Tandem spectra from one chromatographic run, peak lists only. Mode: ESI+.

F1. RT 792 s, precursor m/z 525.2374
{525.2349, 6}  {497.2476, 15}  {479.2336, 100}
{451.2592, 2}  {451.2394, 3}  {436.1839, 2}
{380.1732, 2}  {338.1460, 3}  {331.0996, 4}
{313.1279, 2}  {313.0847, 28}  {307.1189, 2}
{295.0941, 1}  {295.0725, 1}  {284.6849, 1}
{269.0965, 7}  {267.0826, 3}  {216.1291, 1}
{213.1556, 6}  {202.1035, 1}

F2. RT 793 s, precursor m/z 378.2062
{378.2070, 100}  {373.2070, 3}  {360.1827, 7}
{320.0775, 3}  {287.0857, 1}  {284.1833, 2}
{245.1419, 2}  {244.1081, 1}  {228.1369, 3}
{202.1095, 11}  {193.1355, 1}  {159.0741, 5}
{159.0623, 7}  {145.0502, 1}  {143.0935, 2}
{123.1228, 2}  {123.1117, 1}  {120.0587, 21}
{81.0723, 2}

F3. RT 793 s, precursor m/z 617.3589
{617.3527, 24}  {588.8806, 2}  {581.3787, 100}
{416.2487, 5}  {403.2390, 3}  {367.2598, 13}
{327.2300, 1}  {298.2003, 2}  {284.1974, 1}
{216.1256, 8}  {166.1575, 8}  {84.0837, 1}

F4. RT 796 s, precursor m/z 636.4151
{636.4103, 100}  {591.3964, 46}  {591.3391, 30}
{406.0845, 13}  {353.1532, 4}  {267.1806, 3}
{265.1573, 10}  {221.1402, 12}  {177.1156, 22}
{177.1090, 8}  {133.0864, 63}  {89.0664, 2}
{89.0578, 14}

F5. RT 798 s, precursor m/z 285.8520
{284.1855, 12}  {271.1721, 7}  {268.1191, 20}
{265.1711, 7}  {257.1640, 6}  {250.1637, 7}
{246.1532, 8}  {245.1473, 20}  {244.7620, 6}
{243.1468, 29}  {227.9517, 6}  {227.7515, 11}
{227.1362, 10}  {226.0545, 100}  {216.1244, 10}
{203.1120, 7}  {202.1075, 97}  {190.1249, 9}
{184.1352, 17}  {162.0756, 6}  {157.0899, 8}
{145.0492, 16}  {143.0943, 37}  {132.0712, 8}
{131.0679, 14}  {130.0639, 13}  {123.1160, 39}
{81.0715, 6}

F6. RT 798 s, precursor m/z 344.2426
{344.2470, 100}  {341.2413, 4}  {327.2281, 5}
{304.2128, 4}  {286.2035, 42}  {286.1343, 5}
{285.1848, 11}  {284.6865, 8}  {284.1736, 5}
{272.2001, 4}  {258.1846, 3}  {245.1532, 5}
{240.1925, 7}  {228.1224, 5}  {227.1335, 5}
{216.1277, 7}  {203.1169, 5}  {202.1095, 34}
{193.1389, 4}  {190.1252, 5}  {185.1234, 8}
{184.1313, 14}  {184.1015, 4}  {162.0803, 6}
{145.0486, 7}  {143.0931, 11}  {123.1159, 19}
{102.0929, 8}

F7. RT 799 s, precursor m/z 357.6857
{342.2458, 7}  {341.2439, 9}  {325.2220, 8}
{324.2170, 9}  {291.6979, 6}  {263.1652, 3}
{251.1595, 4}  {250.1562, 57}  {246.1531, 4}
{245.1496, 6}  {242.1383, 4}  {228.1281, 3}
{227.1389, 3}  {217.1273, 32}  {216.1238, 100}
{203.1115, 10}  {202.1080, 35}  {184.1347, 4}
{176.0915, 5}  {160.0674, 4}  {159.0653, 19}
{156.1021, 3}  {145.0504, 4}  {143.0947, 29}
{124.1202, 5}  {123.1172, 16}  {115.0385, 3}
{99.0441, 2}

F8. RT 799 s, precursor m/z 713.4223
{713.4277, 100}  {581.3965, 2}  {581.3713, 1}
{525.3181, 1}  {499.3075, 24}  {459.2706, 2}
{416.2311, 1}  {367.2724, 1}  {298.2026, 24}
{285.1850, 2}  {242.1423, 1}  {216.1240, 32}
{166.1593, 1}  {159.0663, 2}  {123.1180, 1}

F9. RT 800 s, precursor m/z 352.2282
{334.2501, 2}  {334.2133, 100}  {334.1836, 5}
{325.7261, 5}  {311.0740, 3}  {303.1609, 2}
{289.1705, 3}  {286.0493, 4}  {276.0190, 2}
{260.1087, 7}  {246.1438, 7}  {245.1487, 5}
{227.1285, 7}  {220.1447, 2}  {216.1240, 11}
{206.0784, 6}  {202.1090, 17}  {202.0957, 6}
{193.1298, 2}  {177.1349, 3}  {175.1189, 4}
{172.0960, 5}  {145.0476, 3}  {143.0975, 6}
{131.0740, 3}  {123.1261, 2}  {123.1178, 7}
{81.0744, 3}

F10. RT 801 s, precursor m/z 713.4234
{713.4240, 100}  {581.3781, 1}  {581.3518, 1}
{538.3392, 2}  {499.3029, 29}  {459.2725, 1}
{367.2640, 1}  {324.2168, 1}  {298.2020, 23}
{285.1815, 2}  {242.1404, 1}  {216.1236, 28}
{202.1058, 1}  {166.1608, 1}  {159.0655, 1}
{123.1161, 1}

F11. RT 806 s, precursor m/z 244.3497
{226.0848, 53}  {209.1593, 26}  {209.1267, 51}
{201.1203, 38}  {198.1213, 63}  {198.0915, 100}
{198.0558, 50}  {157.0301, 22}  {153.0640, 77}
{125.0766, 10}  {57.0751, 13}

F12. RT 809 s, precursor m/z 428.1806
{416.2258, 2}  {410.1670, 2}  {393.1414, 2}
{385.2427, 2}  {384.7333, 2}  {360.1656, 2}
{346.1431, 2}  {341.0553, 5}  {313.1501, 2}
{285.1905, 4}  {284.6861, 4}  {284.1785, 2}
{263.1021, 13}  {245.1481, 2}  {235.1078, 100}
{228.1236, 20}  {217.1006, 6}  {216.1227, 6}
{203.1111, 2}  {202.1077, 11}  {190.0838, 3}
{175.0853, 7}  {166.0863, 8}  {159.0644, 2}
{145.0469, 2}  {143.0945, 4}  {123.1153, 4}
{120.0810, 10}

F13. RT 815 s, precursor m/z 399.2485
{382.2327, 7}  {381.1777, 100}  {363.1511, 9}
{353.2119, 3}  {353.0862, 3}  {353.0681, 22}
{346.1546, 4}  {324.2213, 9}  {299.1707, 4}
{285.1918, 4}  {284.1882, 5}  {268.1270, 5}
{265.0081, 5}  {249.0157, 7}  {245.1486, 7}
{243.1434, 4}  {229.0918, 8}  {227.1365, 4}
{211.0901, 61}  {202.1109, 16}  {193.0702, 14}
{190.1238, 4}  {184.1356, 5}  {169.9681, 9}
{146.0567, 4}  {145.0503, 4}  {143.0971, 8}
{133.0832, 8}

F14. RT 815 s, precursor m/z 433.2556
{433.2505, 100}  {430.2732, 1}  {430.2470, 8}
{415.1773, 1}  {415.1274, 11}  {396.9584, 2}
{301.2098, 1}  {261.1527, 1}  {258.1677, 1}
{245.1274, 1}  {245.0573, 1}  {245.0278, 8}
{244.1416, 2}  {227.0206, 2}  {219.1307, 11}
{218.1281, 18}  {217.1468, 1}  {217.1265, 12}
{216.1224, 14}  {178.1012, 1}  {177.1067, 1}
{176.0993, 1}  {161.0692, 1}  {159.0642, 3}
{158.9922, 1}  {124.1229, 3}  {123.1157, 3}
{82.0777, 1}

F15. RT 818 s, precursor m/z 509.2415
{491.1144, 6}  {491.0873, 3}  {473.1255, 3}
{473.0784, 7}  {422.5040, 1}  {377.1757, 5}
{376.1879, 17}  {375.1908, 2}  {375.1502, 72}
{357.1602, 1}  {357.1377, 4}  {345.1439, 3}
{339.1274, 2}  {321.1326, 100}  {321.0679, 1}
{321.0066, 4}  {320.1105, 1}  {320.0007, 4}
{301.0831, 3}  {297.1161, 4}  {285.1208, 8}
{271.1032, 6}  {235.1120, 5}  {229.0930, 3}
{211.0821, 7}  {193.0697, 3}  {119.0846, 1}
{86.0985, 3}

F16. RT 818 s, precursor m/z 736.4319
{736.4239, 36}  {719.4190, 62}  {719.3947, 100}
{675.3724, 17}  {548.2401, 5}  {548.2087, 10}
{547.1769, 5}  {543.3027, 15}  {437.2434, 23}
{419.2218, 31}  {331.1851, 28}  {305.1599, 23}
{265.1681, 14}  {261.1337, 11}  {243.1254, 15}
{239.1541, 24}  {221.1464, 7}  {177.1168, 64}
{175.0993, 45}  {173.0824, 23}  {155.0665, 38}
{133.0853, 99}  {125.0596, 15}  {111.0425, 9}
{99.0407, 9}  {89.0593, 47}  {87.0425, 23}
{69.0362, 7}

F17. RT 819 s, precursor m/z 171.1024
{171.1037, 74}  {153.0932, 8}  {143.1080, 5}
{135.0821, 9}  {125.0979, 100}  {111.0803, 1}
{107.0874, 13}  {101.0983, 1}  {97.1030, 68}
{93.0720, 2}  {83.0876, 22}  {83.0524, 2}
{81.0714, 3}  {79.0556, 3}  {69.0718, 2}
{69.0359, 3}  {67.0567, 4}  {55.0575, 15}

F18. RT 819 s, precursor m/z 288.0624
{288.0662, 100}  {271.1790, 6}  {270.0755, 15}
{270.0580, 32}  {265.0314, 18}  {247.0582, 7}
{247.0264, 66}  {243.0284, 20}  {242.0613, 44}
{242.0245, 15}  {241.0193, 15}  {235.1293, 11}
{229.0226, 43}  {224.0174, 7}  {214.0355, 33}
{214.0214, 16}  {202.1074, 20}  {201.0190, 9}
{198.0374, 18}  {172.1046, 19}  {160.9921, 26}
{158.9733, 25}  {156.1368, 25}  {145.0455, 12}
{143.0932, 13}  {142.9768, 7}  {123.1189, 17}
{100.0762, 9}

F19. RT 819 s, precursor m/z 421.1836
{403.1403, 1}  {401.1752, 85}  {383.1663, 100}
{359.1350, 6}  {355.1762, 6}  {339.1738, 1}
{278.1514, 1}  {233.0750, 11}  {171.0984, 2}

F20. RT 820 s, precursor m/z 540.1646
{522.1696, 5}  {448.2166, 4}  {421.1203, 4}
{406.0936, 100}  {388.0869, 5}  {358.0679, 6}
{352.0862, 9}  {352.0597, 5}  {346.0676, 5}
{328.0792, 10}  {328.0580, 10}  {326.0507, 7}
{314.0558, 8}  {314.0493, 6}  {310.0756, 5}
{310.0520, 4}  {303.0602, 4}  {302.0447, 51}
{302.0197, 2}  {298.0598, 5}  {298.0448, 3}
{284.0448, 10}  {270.0348, 4}  {260.0321, 45}
{243.0428, 15}  {242.0274, 5}  {224.0195, 4}
{216.1261, 6}

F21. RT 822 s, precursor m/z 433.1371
{433.1372, 100}  {415.2134, 1}  {415.1750, 2}
{415.1300, 71}  {396.9667, 14}  {392.1274, 1}
{382.9665, 2}  {368.9672, 2}  {350.9684, 2}
{284.6878, 2}  {284.1881, 2}  {263.0456, 5}
{250.1587, 1}  {245.1311, 3}  {245.0324, 45}
{244.0365, 2}  {243.0261, 3}  {234.1188, 1}
{227.0206, 12}  {218.1299, 2}  {217.1227, 3}
{216.1249, 2}  {203.1051, 1}  {202.1065, 5}
{170.9956, 2}  {158.9950, 6}  {156.9782, 5}
{123.1172, 1}

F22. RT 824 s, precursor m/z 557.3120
{540.2531, 5}  {482.2446, 7}  {451.2008, 31}
{444.1918, 100}  {427.1666, 9}  {407.1652, 2}
{397.1548, 12}  {369.1584, 2}  {332.1396, 5}
{328.1976, 1}  {327.2130, 5}  {324.1399, 2}
{310.1909, 1}  {303.2039, 2}  {294.0859, 1}
{272.1052, 1}  {247.0462, 2}  {242.1267, 3}
{228.1705, 1}  {214.1299, 12}  {213.0578, 3}
{197.1037, 1}  {149.0957, 2}  {86.0971, 3}

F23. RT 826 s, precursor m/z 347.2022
{345.2341, 14}  {329.2328, 14}  {329.1723, 23}
{324.2145, 12}  {301.1251, 13}  {301.0909, 13}
{289.1753, 13}  {285.1868, 18}  {284.6858, 22}
{284.1740, 11}  {255.1589, 12}  {245.1446, 22}
{243.1546, 19}  {229.0432, 11}  {228.1280, 16}
{227.1347, 14}  {227.0280, 12}  {216.1240, 11}
{203.1139, 13}  {202.1092, 100}  {193.1392, 15}
{189.1268, 46}  {177.1143, 21}  {143.0940, 20}
{133.0867, 26}  {123.1142, 28}  {89.0609, 15}
{81.0687, 12}

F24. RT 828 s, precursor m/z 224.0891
{224.0862, 84}  {210.8110, 2}  {210.0133, 4}
{208.0303, 100}  {207.1043, 8}  {207.0317, 9}
{206.1461, 5}  {201.0626, 8}  {196.1520, 5}
{188.0113, 3}  {183.0513, 26}  {182.9971, 8}
{182.9920, 4}  {182.9612, 56}  {181.0403, 7}
{167.9694, 3}  {165.1018, 3}  {158.9726, 3}
{153.0042, 6}  {150.0286, 12}  {141.9623, 11}
{141.9353, 8}  {140.0481, 7}  {138.9732, 15}
{137.9640, 7}  {136.9350, 4}  {136.0795, 7}
{123.0820, 3}

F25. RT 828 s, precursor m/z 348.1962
{348.1949, 100}  {346.1464, 3}  {341.2434, 3}
{330.2600, 3}  {330.2087, 3}  {324.2063, 3}
{302.1042, 3}  {298.1787, 3}  {284.1850, 4}
{245.1581, 3}  {245.1482, 6}  {243.1462, 3}
{227.1396, 2}  {216.1262, 9}  {213.8949, 3}
{203.1202, 3}  {202.1056, 17}  {190.1210, 3}
{189.1371, 4}  {146.0677, 2}  {145.0481, 4}
{144.0686, 3}  {143.0915, 8}  {124.1218, 4}
{123.1140, 11}  {120.0583, 15}  {113.0560, 2}
{84.0838, 2}

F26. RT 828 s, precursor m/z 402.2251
{392.2084, 14}  {354.0426, 27}  {349.1867, 7}
{338.0031, 27}  {324.2292, 52}  {305.1588, 13}
{299.0564, 19}  {284.6844, 49}  {261.1404, 6}
{258.1339, 29}  {202.1307, 10}  {202.1080, 100}
{197.1075, 10}  {154.0816, 14}  {145.0474, 35}
{143.0942, 17}  {129.0537, 12}  {123.1164, 4}
{111.0488, 30}  {69.0359, 9}

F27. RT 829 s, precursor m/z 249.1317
{231.1352, 4}  {231.1198, 27}  {231.1047, 9}
{213.1498, 5}  {207.0824, 100}  {204.1019, 4}
{203.0636, 10}  {203.0341, 4}  {195.1387, 7}
{185.0803, 6}  {181.0675, 6}  {174.9922, 3}
{161.9651, 3}  {161.0983, 6}  {161.0629, 2}
{161.0381, 3}  {157.0984, 31}  {157.0391, 3}
{157.0289, 6}  {155.0813, 5}  {149.1347, 4}
{137.0571, 12}  {133.0972, 2}  {133.0663, 2}
{129.0688, 13}  {127.0564, 4}  {93.0718, 5}
{75.0277, 15}

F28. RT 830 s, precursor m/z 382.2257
{346.1415, 20}  {341.0549, 20}  {324.2200, 19}
{284.1824, 27}  {261.1242, 26}  {250.1505, 26}
{245.1400, 13}  {243.1434, 76}  {241.1434, 42}
{228.1186, 8}  {217.1288, 8}  {216.1203, 44}
{204.1101, 8}  {202.1145, 19}  {202.1016, 100}
{197.1282, 8}  {177.1156, 11}  {175.1052, 21}
{156.1046, 27}  {146.0498, 13}  {145.0456, 33}
{144.0787, 13}  {143.0888, 19}  {133.0864, 62}
{123.1161, 30}  {99.0416, 11}  {89.0586, 56}
{81.0681, 15}

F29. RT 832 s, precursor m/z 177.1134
{159.1186, 2}  {159.0555, 1}  {149.0264, 2}
{89.0619, 100}  {61.0315, 29}

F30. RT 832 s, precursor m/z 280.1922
{280.1892, 100}  {234.0154, 5}  {232.1175, 3}
{220.1066, 4}  {202.1065, 2}  {188.9856, 9}
{188.0160, 2}  {188.0063, 1}  {178.1324, 3}
{175.9819, 2}  {160.9939, 4}  {158.9752, 3}
{150.0283, 13}  {149.0219, 13}

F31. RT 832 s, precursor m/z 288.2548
{288.2556, 100}  {270.2430, 14}  {202.1225, 1}
{202.1095, 2}  {195.0742, 22}  {175.1164, 1}
{165.9049, 2}  {153.0600, 2}  {145.0567, 1}
{125.0731, 1}  {125.0605, 1}  {81.0678, 1}

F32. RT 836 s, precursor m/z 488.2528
{488.2498, 100}  {486.2889, 1}  {485.2789, 2}
{470.2871, 1}  {470.2581, 2}  {470.2276, 1}
{401.0375, 1}  {396.0532, 5}  {378.0393, 2}
{360.1794, 1}  {360.1655, 2}  {354.1382, 1}
{354.1208, 1}  {300.1411, 1}  {300.0565, 5}
{298.2131, 1}  {298.1968, 1}  {287.1554, 2}
{284.1879, 2}  {282.1296, 2}  {274.1295, 33}
{245.1493, 2}  {242.1417, 1}  {234.0965, 2}
{216.1246, 21}  {202.1068, 2}  {159.0646, 2}
{123.1169, 4}

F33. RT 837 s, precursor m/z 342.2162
{342.2150, 47}  {324.2184, 33}  {324.0906, 12}
{312.7223, 14}  {301.1109, 7}  {301.0590, 14}
{285.1856, 10}  {284.2167, 12}  {284.1841, 9}
{282.0736, 12}  {258.1769, 29}  {256.8396, 9}
{245.1592, 35}  {245.0968, 15}  {244.1439, 10}
{243.1469, 27}  {228.1250, 7}  {203.1116, 14}
{202.1062, 100}  {190.1269, 32}  {184.1372, 8}
{184.1308, 11}  {172.1376, 16}  {145.0492, 27}
{143.0923, 21}  {132.1040, 10}  {123.1174, 23}
{81.0696, 9}

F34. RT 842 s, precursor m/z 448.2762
{448.2796, 21}  {430.2598, 27}  {430.2118, 23}
{407.0104, 6}  {406.2721, 7}  {402.2327, 7}
{400.1260, 6}  {344.0196, 100}  {343.0136, 49}
{342.0275, 29}  {342.0101, 12}  {291.2002, 8}
{285.1969, 13}  {284.1911, 9}  {247.1464, 19}
{216.1148, 5}  {202.1432, 40}  {202.1029, 13}
{185.1046, 9}  {184.1343, 17}  {156.1381, 21}
{143.0966, 10}  {136.0599, 5}  {133.0902, 16}
{132.1016, 12}  {123.1199, 10}  {89.0612, 8}
{86.0967, 7}

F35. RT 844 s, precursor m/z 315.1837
{311.7123, 9}  {302.1979, 13}  {297.1782, 6}
{297.1526, 15}  {279.2098, 6}  {270.1389, 8}
{269.1617, 6}  {269.1253, 6}  {245.1598, 9}
{230.0276, 6}  {229.0294, 6}  {228.1264, 17}
{223.1269, 7}  {207.0514, 5}  {207.0301, 9}
{207.0189, 5}  {203.1106, 9}  {202.1173, 100}
{197.1104, 19}  {193.1405, 14}  {170.1125, 23}
{156.1769, 6}  {156.0941, 8}  {145.1203, 8}
{145.0538, 13}  {143.0986, 13}  {123.1167, 21}
{120.0562, 12}

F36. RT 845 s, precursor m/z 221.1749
{221.1773, 100}  {206.1595, 14}  {203.1579, 6}
{203.1423, 24}  {203.1113, 5}  {193.1579, 74}
{188.1175, 7}  {185.1129, 10}  {179.1109, 8}
{175.1534, 17}  {175.1450, 13}  {165.0927, 45}
{161.1420, 6}  {161.0949, 12}  {153.0889, 13}
{151.0756, 11}  {145.1214, 42}  {137.0955, 16}
{135.1147, 10}  {134.1017, 7}  {123.1151, 4}
{121.0630, 8}  {119.0892, 4}  {111.0804, 10}
{87.0812, 12}  {69.0724, 23}  {59.0520, 4}
{57.0717, 11}

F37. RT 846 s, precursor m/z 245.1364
{227.1285, 100}  {227.0834, 8}  {217.1206, 5}
{209.1185, 27}  {204.0466, 6}  {204.0099, 5}
{199.1380, 4}  {199.1010, 3}  {199.0135, 3}
{199.0005, 4}  {191.1111, 6}  {185.1171, 5}
{183.0484, 3}  {181.1163, 6}  {167.1020, 8}
{163.1104, 5}  {160.0183, 3}  {158.9753, 5}
{158.0041, 8}  {157.1259, 8}  {157.0338, 14}
{141.9662, 4}  {141.9536, 3}  {139.1116, 4}
{121.1003, 5}  {120.0770, 6}  {101.0567, 5}
{83.0846, 3}

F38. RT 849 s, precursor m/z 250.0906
{250.0888, 100}  {232.1285, 7}  {232.1145, 20}
{208.0963, 11}  {208.0792, 21}  {204.0101, 44}
{166.0513, 9}  {161.9661, 9}  {158.9724, 34}
{158.1074, 3}  {102.9526, 7}

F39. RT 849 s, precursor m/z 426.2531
{416.2121, 8}  {408.2653, 13}  {378.8965, 8}
{376.1758, 10}  {368.2469, 10}  {356.2241, 8}
{338.0759, 10}  {327.2460, 7}  {325.7235, 10}
{324.2179, 10}  {284.6889, 20}  {267.1653, 11}
{245.1762, 8}  {245.1475, 15}  {243.1465, 100}
{227.1418, 12}  {225.1293, 67}  {224.1273, 51}
{216.1278, 8}  {202.1071, 77}  {177.1161, 9}
{168.1422, 9}  {144.0751, 7}  {143.0903, 7}
{133.0959, 9}  {133.0831, 42}  {123.1131, 28}
{89.0590, 14}

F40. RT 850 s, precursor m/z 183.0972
{165.1716, 2}  {165.0891, 23}  {165.0628, 2}
{159.9702, 3}  {155.1065, 11}  {155.0685, 11}
{155.0468, 49}  {147.1226, 2}  {147.0800, 4}
{141.9585, 100}  {141.9354, 10}  {141.0508, 2}
{140.9594, 2}  {138.9720, 13}  {137.9642, 28}
{137.0941, 7}  {137.0559, 9}  {137.0221, 5}
{127.0145, 36}  {113.9631, 3}  {109.1001, 7}
{109.0256, 6}  {108.9883, 4}  {105.0329, 19}
{98.9846, 22}  {97.9681, 16}  {95.0881, 3}
{80.9932, 9}

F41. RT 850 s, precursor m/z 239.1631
{239.1671, 100}  {221.1886, 6}  {221.1530, 30}
{221.1213, 4}  {221.1047, 4}  {221.0835, 6}
{221.0604, 9}  {211.1418, 5}  {203.1483, 8}
{197.9790, 2}  {197.1322, 7}  {197.0906, 2}
{197.0698, 3}  {193.0457, 20}  {185.9047, 7}
{185.1293, 4}  {181.0530, 3}  {179.1148, 3}
{179.0921, 3}  {177.1320, 3}  {175.1547, 3}
{165.0184, 5}  {163.0677, 3}  {161.1362, 3}
{151.0360, 10}  {133.0875, 2}  {127.0400, 7}
{123.0803, 5}

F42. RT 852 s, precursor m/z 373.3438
{357.0668, 100}  {356.0607, 3}  {355.2193, 1}
{355.0680, 3}  {341.0419, 1}  {324.2277, 1}
{298.1639, 1}  {287.0121, 3}  {284.1874, 1}
{283.0576, 2}  {270.9793, 2}  {268.9981, 37}
{268.0030, 6}  {267.9883, 4}  {266.9989, 7}
{252.9657, 2}  {245.1495, 2}  {227.1405, 1}
{216.1283, 2}  {202.1042, 3}  {172.2035, 2}
{159.0650, 1}  {155.1821, 2}  {145.0482, 2}
{143.0977, 2}  {123.1180, 2}  {85.0995, 1}
{73.0493, 4}

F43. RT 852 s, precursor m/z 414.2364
{396.2110, 14}  {396.1787, 11}  {379.1646, 14}
{368.0650, 14}  {358.1636, 14}  {341.2451, 13}
{312.1707, 13}  {310.0654, 13}  {302.1959, 22}
{285.1781, 24}  {284.6904, 12}  {284.1907, 37}
{256.1021, 12}  {253.1283, 11}  {250.1561, 14}
{245.1501, 30}  {243.1544, 14}  {224.1239, 100}
{216.1248, 32}  {213.0887, 95}  {213.0233, 20}
{203.1091, 19}  {202.1076, 54}  {184.1315, 20}
{166.1540, 12}  {143.0963, 32}  {123.1145, 30}
{97.0656, 12}

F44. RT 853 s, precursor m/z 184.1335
{184.1301, 72}  {167.1831, 16}  {156.1372, 99}
{111.1146, 8}  {98.9729, 12}  {97.0962, 3}
{86.0964, 100}  {71.0889, 20}

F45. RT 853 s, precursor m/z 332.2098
{332.2098, 100}  {314.1995, 1}  {314.1645, 4}
{268.1473, 1}  {258.1032, 1}  {245.1485, 2}
{240.1116, 3}  {240.0876, 1}  {232.1166, 1}
{228.1006, 2}  {216.1146, 1}  {202.1026, 2}
{197.8560, 1}  {192.0878, 79}  {174.0762, 19}
{162.0784, 1}  {160.0614, 6}  {159.0680, 3}
{143.0982, 1}  {133.0459, 3}  {123.1225, 3}
{123.1126, 2}  {115.0413, 7}  {60.0454, 1}

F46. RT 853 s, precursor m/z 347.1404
{345.2472, 36}  {335.2308, 14}  {329.2134, 17}
{324.2139, 17}  {302.1246, 30}  {301.1012, 100}
{271.1847, 25}  {257.1208, 22}  {257.1060, 51}
{229.0745, 35}  {216.1256, 25}  {216.0545, 20}
{211.0688, 73}  {202.1085, 57}  {198.0264, 22}
{193.1306, 19}  {189.1272, 54}  {172.0108, 14}
{170.0729, 30}  {157.1380, 18}  {156.1454, 25}
{155.9766, 31}  {145.0442, 21}  {143.0915, 17}
{140.9821, 14}  {124.1223, 30}  {123.1137, 36}
{120.0578, 46}

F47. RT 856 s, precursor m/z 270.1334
{228.1817, 2}  {227.1742, 4}  {156.1015, 13}
{154.1576, 2}  {138.0897, 100}

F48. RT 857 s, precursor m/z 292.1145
{292.1112, 100}  {284.1887, 6}  {250.1564, 3}
{246.1161, 3}  {234.0217, 12}  {219.0000, 4}
{216.1272, 3}  {202.1088, 17}  {190.0326, 1}
{188.9800, 7}  {188.0168, 5}  {158.9833, 3}
{158.9732, 3}  {138.0906, 17}

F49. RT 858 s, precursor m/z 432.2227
{432.2204, 100}  {414.2073, 9}  {414.1797, 26}
{404.7314, 5}  {391.7309, 27}  {344.0148, 5}
{341.2037, 3}  {332.7178, 13}  {327.0947, 3}
{326.1373, 2}  {326.1201, 5}  {324.2167, 6}
{298.1763, 5}  {291.1736, 6}  {284.1969, 4}
{284.1813, 14}  {271.0302, 6}  {270.0309, 14}
{270.0139, 3}  {262.0475, 3}  {228.1881, 5}
{227.1918, 7}  {227.1663, 3}  {202.1101, 36}
{184.1282, 2}  {156.1387, 7}  {145.0533, 5}
{100.0737, 2}

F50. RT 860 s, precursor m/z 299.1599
{283.0492, 100}  {281.1359, 2}  {281.0678, 4}
{281.0486, 11}  {263.1243, 6}  {258.2541, 6}
{257.2475, 7}  {241.1743, 6}  {241.1502, 11}
{228.1433, 21}  {216.1240, 3}  {211.1758, 5}
{202.1071, 16}  {193.1424, 4}  {187.0022, 13}
{170.0889, 4}  {156.1090, 5}  {156.0988, 20}
{153.0055, 4}  {143.1008, 3}  {133.0786, 2}
{133.0666, 8}  {124.1227, 3}  {123.1142, 6}
{116.0708, 83}  {86.0970, 3}  {70.0695, 2}
{70.0629, 3}

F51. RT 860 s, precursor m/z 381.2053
{381.2036, 100}  {363.2423, 7}  {363.2145, 4}
{363.1808, 42}  {361.1743, 6}  {360.1666, 35}
{346.1472, 12}  {324.2332, 11}  {322.1055, 11}
{317.8854, 4}  {298.1557, 4}  {289.0961, 10}
{285.1819, 6}  {284.6895, 5}  {266.0488, 5}
{266.0331, 15}  {245.1376, 7}  {245.0084, 6}
{227.1754, 62}  {222.1854, 5}  {203.1107, 5}
{202.1187, 53}  {202.1030, 11}  {143.0958, 9}
{124.1122, 8}  {123.1157, 13}  {120.0574, 23}
{81.0723, 4}

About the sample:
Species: Aspergillus sydowii
Mass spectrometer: TripleTOF 5600
Material: culture supernatant
Method: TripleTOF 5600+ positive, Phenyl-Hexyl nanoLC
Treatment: 1 M NaCl (optimal)
Time: 4 days
Strain: EXF-12860
Title: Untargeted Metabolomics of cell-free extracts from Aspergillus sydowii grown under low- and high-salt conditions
